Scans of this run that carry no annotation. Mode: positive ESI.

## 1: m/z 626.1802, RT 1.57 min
mz,intensity
126.053,8
142.087,7
178.016,6
188.069,16
204.086,12
205.094,13
206.969,7
269.940,9
311.080,8
475.975,9
478.990,13
479.983,11
540.010,9
541.001,12
542.011,10
622.029,21
623.033,100
624.048,24

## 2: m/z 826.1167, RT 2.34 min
mz,intensity
138.055,9
145.050,4
146.060,6
159.089,3
167.080,3
168.060,4
186.073,5
188.070,58
195.114,3
204.089,3
205.099,24
366.141,7
528.203,4
597.246,3
622.030,100
623.038,22
624.037,6
667.999,3

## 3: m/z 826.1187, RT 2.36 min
mz,intensity
130.106,2
138.050,3
146.057,3
168.066,6
188.070,74
189.058,3
189.079,7
200.129,2
204.090,10
205.096,18
206.101,2
292.107,3
339.166,3
366.141,4
558.235,2
622.027,100
623.036,12
669.342,2

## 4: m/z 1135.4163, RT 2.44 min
mz,intensity
138.055,7
186.075,7
204.088,41
205.102,11
263.113,6
274.094,100
275.088,6
292.104,89
293.104,14
366.138,69
367.145,25
454.161,14
528.193,8
657.235,49
658.227,15
789.303,6
984.015,7
1078.427,8

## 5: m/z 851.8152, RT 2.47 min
mz,intensity
138.058,6
163.061,6
167.036,6
168.065,15
186.078,18
196.062,5
197.044,14
204.088,53
229.156,21
256.077,7
274.091,100
275.092,8
292.102,47
293.105,10
366.140,67
367.144,7
657.242,11
658.231,7

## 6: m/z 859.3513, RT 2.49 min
mz,intensity
138.056,9
145.050,11
163.060,54
168.065,15
173.091,20
204.086,100
205.090,11
274.144,10
325.112,15
366.141,40
367.145,8
454.216,8
501.268,10
528.194,14
532.269,10
690.249,8
704.346,65
705.353,19

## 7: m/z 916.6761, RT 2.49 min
mz,intensity
138.054,9
154.049,6
163.058,9
186.079,8
204.087,100
274.092,84
275.091,6
292.105,68
347.105,6
366.137,63
367.157,14
368.141,8
528.211,6
529.195,8
657.051,7
657.235,17
690.265,11
857.324,9

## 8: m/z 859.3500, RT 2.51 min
mz,intensity
145.050,10
163.060,62
168.065,11
173.092,22
186.075,9
204.087,100
205.089,9
274.140,12
325.114,20
366.140,44
454.219,17
501.267,12
528.190,19
532.261,14
535.244,10
690.242,13
704.344,85
705.346,29

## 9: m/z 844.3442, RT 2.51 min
mz,intensity
138.053,12
145.052,11
163.060,47
168.066,17
173.093,29
186.081,8
204.086,100
205.088,12
295.103,19
325.111,16
366.139,61
454.220,9
501.261,13
528.186,14
529.198,11
532.272,9
704.347,46
705.357,12

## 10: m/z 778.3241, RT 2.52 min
mz,intensity
126.056,7
127.036,10
138.055,8
145.048,10
163.060,27
168.066,16
169.069,5
173.092,30
186.076,20
204.050,5
204.085,100
205.091,9
366.141,27
501.270,7
528.198,8
532.256,12
704.342,30
705.347,13

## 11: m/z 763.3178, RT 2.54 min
mz,intensity
126.054,5
138.058,7
145.051,5
163.061,18
168.064,13
173.093,20
186.076,9
204.087,100
205.091,11
274.138,7
295.103,10
366.140,17
367.149,5
501.262,9
532.257,11
533.268,5
704.351,34
705.346,23

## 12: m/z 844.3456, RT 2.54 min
mz,intensity
163.061,56
168.065,10
173.089,29
186.077,9
204.086,100
205.092,5
241.072,6
274.141,5
295.103,7
325.111,14
366.139,37
501.257,7
528.193,16
532.266,12
690.240,7
704.340,40
705.357,8
706.358,10

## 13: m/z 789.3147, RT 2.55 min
mz,intensity
85.030,12
145.049,22
163.059,54
173.074,10
173.095,32
186.076,14
204.088,100
205.084,8
347.093,24
366.142,17
367.140,13
368.133,8
454.224,8
465.205,8
528.194,21
704.352,21
705.342,9
726.333,29

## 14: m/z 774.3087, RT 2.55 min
mz,intensity
138.053,6
145.051,11
163.060,37
168.065,25
173.092,37
186.077,12
204.087,100
274.145,11
366.141,34
431.216,10
501.268,9
528.192,10
532.257,14
535.253,6
704.348,43
705.347,11
726.336,6
727.320,6

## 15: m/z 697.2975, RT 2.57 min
mz,intensity
109.028,9
126.059,9
163.061,12
168.067,11
173.092,14
186.079,12
204.087,100
217.115,11
274.140,11
316.077,23
324.140,12
329.184,12
352.108,17
366.144,15
368.127,19
431.208,9
501.268,9
532.254,16

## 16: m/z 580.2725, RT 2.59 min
mz,intensity
101.074,9
116.069,12
170.067,4
174.081,6
175.122,12
183.052,4
183.077,4
209.091,8
209.114,4
213.087,5
213.122,100
214.128,14
240.097,19
240.140,5
241.102,5
340.104,4
368.164,5
375.169,4

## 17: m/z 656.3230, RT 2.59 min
mz,intensity
101.073,5
151.085,5
163.056,4
187.143,100
188.143,5
213.124,7
215.138,64
229.154,6
230.139,4
244.098,5
257.151,8
269.153,5
313.184,6
324.141,7
325.142,4
332.216,23
333.216,7
339.059,4

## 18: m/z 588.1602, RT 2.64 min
mz,intensity
116.018,8
154.025,8
160.010,9
162.021,8
172.043,18
195.084,8
200.038,42
201.114,9
212.105,7
214.114,8
218.041,9
228.041,8
246.043,100
247.054,7
282.113,9
324.118,10
428.243,7
473.230,8

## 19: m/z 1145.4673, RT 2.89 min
mz,intensity
168.065,4
186.082,5
204.087,14
233.156,10
265.120,6
366.139,11
367.144,5
461.240,9
480.248,6
497.262,100
498.263,33
528.223,5
539.279,5
659.315,17
821.370,25
822.351,7
983.404,8
1145.478,15

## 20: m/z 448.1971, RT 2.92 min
mz,intensity
116.072,6
130.052,11
132.046,7
157.069,6
177.055,11
187.104,7
188.070,8
201.127,10
216.104,7
230.088,13
259.118,100
260.121,18
284.112,15
301.138,8
302.121,36
303.133,6
406.173,17
448.195,14

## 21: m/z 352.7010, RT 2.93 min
mz,intensity
114.090,6
120.083,7
130.087,8
136.062,65
137.062,11
158.092,12
159.112,43
163.038,7
175.118,11
187.103,7
202.107,20
207.063,8
213.081,8
220.121,100
221.125,19
243.133,8
259.144,9
276.162,13

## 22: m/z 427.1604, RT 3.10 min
mz,intensity
93.070,6
114.055,5
120.015,4
129.064,4
134.098,14
135.045,7
150.078,100
151.080,8
164.035,6
168.092,4
186.099,4
187.105,13
201.125,6
205.096,5
215.137,8
218.086,7
251.092,5
295.117,6

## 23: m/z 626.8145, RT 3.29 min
mz,intensity
86.097,8
159.077,16
177.053,7
185.129,10
187.073,16
187.107,100
188.115,9
207.066,7
213.121,8
268.088,6
270.155,6
274.143,17
300.156,20
345.139,6
571.299,8
623.038,32
624.034,41
624.323,8

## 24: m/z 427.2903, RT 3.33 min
mz,intensity
86.092,5
104.106,23
110.075,4
120.083,4
125.001,10
125.093,4
135.079,3
147.044,3
162.052,4
175.118,3
177.052,4
184.074,100
185.079,5
185.164,4
187.039,7
215.140,35
245.150,3
410.192,5

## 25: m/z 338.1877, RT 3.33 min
mz,intensity
91.053,10
110.070,7
114.101,6
117.035,7
119.050,31
133.030,6
145.028,14
147.042,34
148.048,8
157.042,6
164.045,6
175.039,100
176.044,15
177.054,16
178.061,6
207.065,92
208.068,14
251.093,6

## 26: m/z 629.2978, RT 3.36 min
mz,intensity
116.069,8
130.062,4
147.047,4
177.062,4
185.065,4
209.088,8
213.124,100
214.126,16
255.133,4
268.077,4
283.137,4
302.133,5
310.181,6
409.173,6
428.190,4
540.245,4
578.260,4
614.267,5

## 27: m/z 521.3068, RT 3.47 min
mz,intensity
157.100,12
157.135,57
169.132,30
177.054,87
185.092,36
185.128,100
186.133,15
197.130,31
213.122,13
227.144,11
266.157,14
272.158,21
347.136,15
385.209,12
385.726,16
407.227,13
473.282,16
519.252,16

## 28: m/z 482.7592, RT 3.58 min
mz,intensity
86.097,8
175.118,8
177.054,61
187.144,100
188.145,12
209.080,7
213.090,7
215.139,65
220.095,30
234.116,7
237.124,8
290.189,9
300.122,6
308.199,55
309.198,11
319.148,8
322.212,25
425.210,18

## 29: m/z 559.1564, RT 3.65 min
mz,intensity
86.097,3
109.028,4
116.070,3
144.041,3
145.051,3
146.061,3
162.055,100
163.059,7
177.057,6
190.050,31
191.053,4
192.069,3
208.060,18
209.060,3
221.129,3
251.137,3
269.153,4
316.079,4

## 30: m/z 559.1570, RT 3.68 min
mz,intensity
109.026,8
116.069,7
146.061,5
147.045,5
162.055,100
163.063,11
174.074,9
177.056,14
190.051,30
191.065,6
197.133,6
208.061,14
213.162,6
221.124,7
233.166,5
301.158,5
316.088,5
557.304,5

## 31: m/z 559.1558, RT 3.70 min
mz,intensity
110.069,2
116.073,2
134.063,2
162.055,100
163.058,12
177.054,2
190.050,35
191.055,2
202.118,2
208.060,17
209.065,4
232.064,2
251.144,2
262.067,4
270.077,3
316.081,3
377.271,2
556.322,2

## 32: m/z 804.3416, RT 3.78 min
mz,intensity
151.043,7
174.056,7
177.056,15
181.052,9
190.051,12
207.068,14
208.054,7
250.062,7
263.138,15
268.082,9
377.305,7
433.105,7
438.228,12
714.321,12
768.345,9
786.321,32
787.345,10
804.341,100

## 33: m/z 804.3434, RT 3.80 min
mz,intensity
147.048,8
149.059,7
162.057,6
177.058,11
188.109,6
207.066,13
220.111,9
271.077,8
292.202,7
402.247,6
468.257,13
714.286,6
751.314,6
768.336,6
786.335,15
787.374,12
788.343,6
804.346,100

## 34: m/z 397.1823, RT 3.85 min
mz,intensity
86.096,7
120.077,9
148.077,29
162.052,7
162.092,7
163.094,9
164.109,7
176.108,23
177.054,6
191.135,7
192.100,9
192.139,30
201.113,8
204.103,8
216.138,33
234.148,100
235.154,18
241.081,11

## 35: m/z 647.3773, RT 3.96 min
mz,intensity
116.069,14
146.061,12
165.092,13
174.055,11
177.054,33
207.066,12
208.062,16
213.126,13
217.161,11
229.117,14
229.158,29
245.164,66
246.179,18
261.162,31
273.160,100
274.165,16
360.212,18
386.234,13

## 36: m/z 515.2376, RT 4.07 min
mz,intensity
117.034,4
126.023,16
145.029,45
146.061,4
147.044,4
149.059,4
156.087,3
162.056,11
177.055,100
178.056,7
205.084,10
208.063,3
248.126,4
271.060,11
304.151,8
305.171,3
321.182,8
339.197,6

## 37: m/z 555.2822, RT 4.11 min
mz,intensity
86.095,6
120.079,6
136.040,100
137.043,11
162.052,9
177.057,7
193.109,6
215.136,14
221.130,10
245.050,6
249.128,6
265.153,19
267.166,10
273.162,6
325.147,6
511.246,16
512.253,7
555.285,12

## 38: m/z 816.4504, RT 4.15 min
mz,intensity
169.132,9
177.053,18
190.051,13
197.127,9
208.066,10
229.153,100
293.114,17
296.197,8
354.161,7
392.185,19
425.274,39
426.284,13
462.266,9
463.232,7
489.233,16
524.340,8
588.316,13
816.455,7

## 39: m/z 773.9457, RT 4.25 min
mz,intensity
126.024,4
192.062,3
208.056,3
352.113,3
356.270,3
373.271,3
462.265,21
463.272,8
464.259,5
480.169,3
480.280,100
481.277,29
482.283,8
498.289,24
499.295,6
500.287,5
516.297,13
517.290,3

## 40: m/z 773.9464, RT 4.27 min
mz,intensity
126.019,9
177.124,6
190.046,8
192.066,7
207.064,11
208.056,7
215.136,8
255.175,9
355.256,10
462.265,13
463.269,10
464.262,6
480.275,100
481.278,39
482.277,16
498.286,32
499.298,6
581.286,5

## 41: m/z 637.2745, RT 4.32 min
mz,intensity
126.022,5
144.064,8
145.030,11
177.054,100
178.057,30
179.068,9
187.140,7
209.131,5
213.107,6
261.159,5
263.143,8
275.170,8
295.166,6
319.239,5
341.171,5
389.210,5
462.266,13
480.284,6

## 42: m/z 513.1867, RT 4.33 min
mz,intensity
126.024,15
133.104,3
145.029,21
146.031,4
157.102,3
177.055,100
178.059,11
185.132,3
187.150,3
208.063,4
209.132,3
213.166,3
227.145,6
241.194,3
319.246,4
337.249,8
353.248,3
462.265,7

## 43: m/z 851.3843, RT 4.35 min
mz,intensity
145.029,4
147.044,7
177.055,100
178.059,17
235.144,20
236.147,8
261.126,6
262.143,2
265.154,82
266.157,15
267.166,2
291.132,13
411.127,2
411.191,59
412.196,12
441.204,69
442.204,20
463.168,2

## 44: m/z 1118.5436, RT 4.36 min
mz,intensity
177.055,14
207.066,6
208.073,3
265.156,10
266.161,3
291.132,5
300.097,3
316.079,4
334.087,3
336.105,4
352.100,3
369.116,3
441.138,3
441.203,100
442.207,26
443.213,6
462.258,3
562.311,3

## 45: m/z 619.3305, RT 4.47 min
mz,intensity
177.052,15
229.154,7
247.928,8
250.106,63
251.107,18
331.958,20
333.951,8
363.192,26
391.187,15
393.967,21
413.973,17
415.975,12
455.982,24
476.000,15
477.987,41
540.008,100
541.010,8
558.017,41

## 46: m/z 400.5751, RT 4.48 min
mz,intensity
120.080,11
121.102,3
130.049,5
155.085,4
183.111,4
185.091,4
187.086,3
192.039,2
201.123,3
223.111,3
228.048,100
229.051,10
256.041,19
256.142,4
274.050,4
363.307,5
385.091,3
398.165,3

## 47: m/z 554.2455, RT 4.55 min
mz,intensity
120.083,7
123.074,5
129.105,5
147.116,5
148.005,8
148.061,4
175.155,8
177.055,14
178.057,11
225.164,5
227.175,5
261.121,5
289.104,4
332.172,4
413.274,5
518.235,5
536.217,9
554.244,100

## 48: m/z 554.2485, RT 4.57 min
mz,intensity
116.075,9
124.039,5
126.019,7
148.005,7
173.126,7
177.056,9
178.053,5
183.154,5
187.075,6
207.103,5
267.165,4
295.184,6
323.091,5
340.094,5
518.230,5
536.235,11
551.320,6
554.247,100

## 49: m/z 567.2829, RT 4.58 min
mz,intensity
116.072,7
120.082,13
149.132,6
162.056,19
163.051,6
164.069,7
177.053,9
177.122,6
192.068,8
197.107,18
233.128,5
259.107,10
261.122,100
262.128,13
277.165,6
310.192,14
516.190,6
565.366,6

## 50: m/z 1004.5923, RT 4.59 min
mz,intensity
116.073,10
177.054,13
207.064,14
208.060,8
229.154,26
261.159,23
262.171,9
263.136,8
316.079,11
352.108,8
374.242,68
375.245,12
462.261,10
480.281,16
489.248,10
489.306,100
490.304,16
498.282,14

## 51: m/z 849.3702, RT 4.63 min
mz,intensity
147.044,29
177.055,100
178.055,13
248.128,6
323.092,43
326.223,7
341.118,6
411.190,15
413.296,5
439.188,94
440.189,27
557.225,8
585.160,6
585.227,32
586.221,15
587.228,8
615.231,29
616.237,10

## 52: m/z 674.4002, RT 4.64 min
mz,intensity
165.091,7
177.053,14
187.143,100
188.144,7
193.076,11
207.061,13
215.140,45
246.180,11
286.177,18
287.174,13
308.228,9
371.256,7
400.264,7
498.287,8
506.333,13
527.325,12
671.260,9
672.372,18

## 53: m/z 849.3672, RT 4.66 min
mz,intensity
147.043,20
177.054,80
178.061,19
245.187,15
274.127,12
282.180,33
323.091,20
324.092,10
326.231,20
411.198,28
413.274,100
439.186,82
440.188,21
585.237,14
615.236,45
616.234,14
692.365,10
720.377,19

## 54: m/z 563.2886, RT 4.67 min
mz,intensity
116.070,21
117.031,10
120.079,16
145.029,33
169.136,11
177.056,100
178.058,7
181.134,10
209.123,9
225.158,40
226.163,13
253.158,23
254.159,7
263.144,9
273.116,6
273.166,11
311.178,11
420.200,7

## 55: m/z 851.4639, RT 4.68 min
mz,intensity
169.098,15
177.055,38
245.184,12
282.179,37
292.128,11
323.093,11
411.196,12
412.202,14
413.275,100
414.280,22
439.186,38
440.190,16
460.225,10
465.174,9
615.239,10
692.384,11
720.354,10
851.466,33

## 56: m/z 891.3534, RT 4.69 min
mz,intensity
167.070,20
177.055,100
178.057,7
181.050,14
190.050,7
207.065,16
235.095,13
291.134,63
292.131,13
387.143,11
403.136,13
415.134,12
417.152,7
439.182,12
563.190,13
565.205,8
579.185,10
581.187,8

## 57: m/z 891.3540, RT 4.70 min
mz,intensity
177.055,100
178.059,8
181.052,26
192.070,8
207.064,7
208.060,8
291.135,59
292.139,12
381.135,7
382.137,11
387.144,18
415.147,22
439.187,13
440.197,8
565.210,9
579.186,22
609.200,7
629.221,14

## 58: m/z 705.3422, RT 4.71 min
mz,intensity
126.022,12
132.054,6
146.062,9
162.055,38
165.092,11
177.055,14
190.051,28
208.061,100
209.074,7
210.067,6
332.096,6
337.256,10
348.181,7
355.267,11
462.270,8
469.225,8
480.284,22
705.337,6

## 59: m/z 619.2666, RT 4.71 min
mz,intensity
120.081,11
137.060,13
177.052,20
201.057,14
305.080,23
325.110,13
331.951,15
333.956,11
337.107,42
338.104,10
393.970,23
413.982,12
415.976,15
455.988,23
475.992,19
477.994,55
540.004,100
558.019,45

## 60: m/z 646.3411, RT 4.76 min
mz,intensity
145.028,12
147.045,46
177.055,100
178.057,24
181.050,18
191.070,18
204.104,26
234.112,74
275.173,15
305.185,37
322.211,60
356.217,16
413.300,12
468.252,50
469.249,16
480.253,28
498.259,84
499.264,46

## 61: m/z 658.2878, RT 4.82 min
mz,intensity
93.074,10
126.022,32
151.076,100
152.078,17
175.077,20
176.084,11
177.055,26
177.092,19
191.106,69
201.156,10
205.123,17
215.137,10
217.089,23
276.124,18
291.093,10
332.191,22
357.241,13
482.264,24

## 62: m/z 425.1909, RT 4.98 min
mz,intensity
97.064,5
109.103,7
117.035,9
119.050,8
145.029,52
147.045,59
147.116,8
149.060,9
150.069,5
165.130,5
177.054,100
178.059,20
189.055,8
234.088,5
283.201,7
308.060,6
309.077,9
351.089,16

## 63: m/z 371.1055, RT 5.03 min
mz,intensity
67.093,3
85.028,10
91.056,5
114.060,4
129.071,4
137.039,3
147.041,3
151.110,5
171.114,3
182.061,10
185.136,3
194.057,7
195.071,4
200.204,6
213.015,3
216.195,5
228.048,100
229.054,5

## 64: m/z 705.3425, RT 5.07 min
mz,intensity
126.020,11
148.003,9
162.057,8
190.050,9
208.063,54
209.063,7
209.131,9
215.139,13
227.141,9
263.136,10
319.240,11
320.244,9
337.252,30
338.264,12
462.269,100
463.270,18
464.264,8
530.256,24

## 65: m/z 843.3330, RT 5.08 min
mz,intensity
145.027,9
177.055,100
178.059,14
193.082,5
209.083,10
213.053,23
265.153,5
291.132,5
335.096,13
353.104,14
354.107,6
367.118,41
368.118,6
407.150,9
439.187,9
440.197,6
441.198,5
442.201,6

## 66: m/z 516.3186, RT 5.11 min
mz,intensity
81.069,5
109.064,6
112.113,25
116.074,8
144.079,6
146.099,21
149.093,4
162.053,4
203.056,5
229.157,6
259.179,100
260.183,13
280.201,6
287.176,23
298.088,6
316.183,5
322.279,16
340.287,5

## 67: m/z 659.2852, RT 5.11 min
mz,intensity
145.034,6
165.089,24
166.094,6
177.055,100
178.060,10
207.065,15
261.116,5
265.154,9
291.129,7
323.089,6
342.123,5
415.254,5
427.355,13
429.303,6
432.218,5
439.187,7
483.309,6
657.394,5

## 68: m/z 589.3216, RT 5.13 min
mz,intensity
109.104,11
116.072,32
138.058,11
174.090,12
176.100,11
177.055,15
218.161,15
220.098,100
221.096,16
251.146,10
263.140,13
267.170,19
268.170,10
289.163,10
295.165,18
301.095,11
325.106,12
416.336,10

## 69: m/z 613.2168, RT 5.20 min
mz,intensity
107.086,4
145.027,20
147.120,4
149.057,4
162.061,4
177.055,100
178.057,16
246.109,5
382.250,4
398.320,8
420.142,10
421.142,6
433.333,5
437.114,4
437.169,20
438.115,4
438.169,8
452.258,4

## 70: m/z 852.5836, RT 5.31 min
mz,intensity
177.054,3
227.183,2
229.155,4
230.159,2
246.149,3
290.212,4
344.258,4
345.259,2
359.236,3
360.223,2
361.284,56
362.285,12
363.294,3
365.326,4
379.296,100
380.298,22
381.298,5
496.278,2

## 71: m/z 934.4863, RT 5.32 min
mz,intensity
95.088,10
116.073,19
148.060,13
177.050,12
229.150,11
263.135,17
303.134,8
361.289,18
379.292,100
380.315,10
416.216,28
462.238,17
487.253,10
513.278,10
531.285,12
557.301,21
672.357,13
705.366,9

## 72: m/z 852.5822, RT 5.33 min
mz,intensity
116.068,2
177.054,2
213.125,2
229.151,4
246.150,3
273.187,2
344.259,2
348.287,1
359.231,5
361.222,2
361.285,54
362.287,15
363.290,3
365.313,5
379.297,100
380.300,23
381.295,4
382.308,2

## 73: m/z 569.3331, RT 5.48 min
mz,intensity
109.098,4
116.069,8
151.110,4
177.124,4
184.072,4
200.106,100
201.089,4
201.112,14
219.134,4
228.104,9
229.152,6
268.168,7
313.191,41
314.192,16
341.184,22
345.251,5
352.139,4
567.363,4

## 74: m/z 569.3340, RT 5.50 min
mz,intensity
86.099,5
116.070,5
137.060,5
145.100,6
155.079,5
189.087,5
200.107,100
201.123,6
202.094,5
202.114,5
209.126,5
228.095,9
229.106,5
229.153,6
253.190,8
313.192,45
314.195,16
341.184,10

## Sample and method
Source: Mus musculus
Acquired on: maXis
Preparation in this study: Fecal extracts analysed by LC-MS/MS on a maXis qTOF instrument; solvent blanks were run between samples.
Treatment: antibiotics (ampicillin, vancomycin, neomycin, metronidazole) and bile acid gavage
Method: maXis qTOF, LC-MS/MS
Material: feces
Time: 48 hours
Study: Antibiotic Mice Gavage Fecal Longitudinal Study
